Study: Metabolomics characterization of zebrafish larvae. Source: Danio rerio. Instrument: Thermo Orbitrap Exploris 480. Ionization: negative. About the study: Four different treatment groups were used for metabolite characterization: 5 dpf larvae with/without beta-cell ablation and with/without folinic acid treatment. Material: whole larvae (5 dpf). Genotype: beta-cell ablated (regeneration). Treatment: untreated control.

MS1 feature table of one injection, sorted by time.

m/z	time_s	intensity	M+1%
202.090	669	6.4e4	-
126.965	670	4.2e5	-
196.903	672	1.0e5	-
116.929	673	4.6e5	-
202.091	673	5.4e4	-
112.986	674	3.4e5	-
94.981	674	2.1e5	-
210.932	674	7.6e4	-
185.028	675	3.8e5	-
105.019	677	1.1e5	-
112.986	680	3.3e5	-
101.024	682	1.7e5	-
202.091	682	6.3e4	-
96.970	683	5.6e5	-
116.929	685	4.7e5	-
182.989	686	1.4e5	-
97.041	687	9.7e4	-
135.045	688	7.6e4	-
112.986	691	3.6e5	-
99.006	691	1.2e5	-
80.002	691	6.8e4	-
120.038	691	5.4e4	-
85.004	693	5.0e5	-
124.002	693	1.8e5	-
83.025	693	1.1e5	-
112.986	694	3.6e5	-
117.046	694	1.2e5	-
121.029	695	3.5e5	-
283.264	695	1.1e5	-
120.032	696	2.4e5	-
273.883	699	7.6e4	-
112.986	701	3.5e5	-
227.202	701	5.3e4	-
112.986	703	3.4e5	-
237.953	703	5.7e4	-
96.970	704	4.6e5	-
162.982	705	7.7e4	-
236.953	706	4.7e5	-
272.883	706	4.0e5	-
195.906	706	3.1e5	-
